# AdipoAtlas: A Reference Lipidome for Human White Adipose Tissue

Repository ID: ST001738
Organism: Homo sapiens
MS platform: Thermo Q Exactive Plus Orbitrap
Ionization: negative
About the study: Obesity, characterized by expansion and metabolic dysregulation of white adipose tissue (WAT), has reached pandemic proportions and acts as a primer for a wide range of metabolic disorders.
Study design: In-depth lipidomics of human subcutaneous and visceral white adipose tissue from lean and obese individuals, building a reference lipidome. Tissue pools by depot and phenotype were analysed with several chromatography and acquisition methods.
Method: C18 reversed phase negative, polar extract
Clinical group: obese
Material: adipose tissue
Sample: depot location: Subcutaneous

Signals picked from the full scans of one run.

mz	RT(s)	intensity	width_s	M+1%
345.228	304	7.0e4	11	-
501.282	305	5.2e4	11	-
257.176	307	1.3e5	10	18
389.255	307	8.2e4	11	-
385.141	307	7.7e4	11	25
500.278	308	1.9e5	11	-
564.331	311	4.3e5	15	32
632.318	311	6.8e4	13	25
526.315	313	4.0e4	15	-
206.973	313	8.0e5	3	-
347.172	313	7.3e4	10	-
295.228	314	8.3e4	13	-
264.160	317	3.3e5	31	-
127.870	317	4.3e4	42	-
206.973	317	8.2e5	13	-
215.868	317	1.5e5	87	-
217.865	317	9.0e4	75	-
476.278	317	4.6e4	12	-
221.025	318	8.5e4	377	-
309.186	318	7.2e4	11	-
407.187	319	9.6e4	13	21
339.200	321	6.9e5	19	20
265.164	321	5.5e4	30	-
207.837	321	5.3e4	70	-
475.175	322	3.8e4	12	-
178.978	323	1.1e6	3	-
288.937	323	1.0e5	19	17
227.894	324	3.9e4	35	-
205.840	325	5.3e4	68	-
125.873	326	6.5e4	76	-
178.978	329	1.1e6	3	-
271.228	329	7.5e4	9	-
134.865	330	7.7e5	270	-
178.978	331	1.1e6	9	-
337.206	331	4.2e5	10	18
405.193	331	5.9e4	9	-
358.260	331	4.9e4	8	-
328.098	332	5.9e4	10	-
242.943	337	1.1e6	185	-
388.253	337	4.1e4	10	-
310.931	337	5.9e5	184	-
230.766	338	7.5e4	68	-
167.837	338	6.8e4	183	-
372.276	338	5.8e5	10	22
362.247	339	1.0e5	10	23
178.978	340	1.1e6	4	-
206.973	342	7.2e5	4	-
387.156	342	8.4e4	10	24
234.761	343	6.6e4	64	-
178.978	343	1.1e6	3	-
232.764	343	7.6e4	85	-
206.973	344	7.6e5	7	-
416.375	345	4.2e4	10	32
443.349	347	3.9e4	9	-
299.259	349	8.3e4	9	-
633.122	349	6.3e4	11	-
388.343	349	5.2e4	13	-
178.978	349	1.0e6	2	-
565.134	350	8.1e4	10	-
481.170	350	4.8e4	9	30
206.973	351	6.8e5	6	-
367.189	351	2.4e5	9	20
435.176	351	1.5e5	11	28
429.159	351	1.2e5	10	27
497.147	351	1.0e5	10	-
503.164	351	5.5e4	10	31
178.978	351	1.0e6	5	-
299.202	351	3.1e5	8	22
394.296	351	4.8e4	12	-
288.936	352	8.2e4	3	-
540.331	354	5.1e5	15	27
608.319	354	6.6e4	16	34
590.347	354	5.5e4	13	-
288.937	355	8.8e4	4	-
178.978	356	1.0e6	5	-
381.232	357	2.2e5	9	20
509.288	357	1.4e5	12	27
206.973	359	7.5e5	5	-
178.978	360	1.1e6	5	-
288.937	361	1.0e5	9	-
169.833	361	5.6e4	146	-
271.228	363	1.0e5	9	-
206.973	364	7.3e5	7	-
386.197	365	2.1e5	9	26
255.233	365	5.6e4	15	-
573.390	370	6.4e5	14	29
641.378	370	8.3e4	13	-
709.365	370	4.1e4	13	-
425.258	371	1.1e5	10	24
178.978	373	1.1e6	6	-
360.276	373	7.0e4	9	20
572.384	373	5.0e4	12	-
178.978	374	1.0e6	2	-
206.973	374	7.5e5	8	-
473.283	374	2.5e5	9	35
566.346	374	1.4e5	12	-
469.284	377	7.1e4	10	28
178.978	377	1.2e6	3	-
206.973	377	7.9e5	3	-
485.338	377	7.0e4	9	-
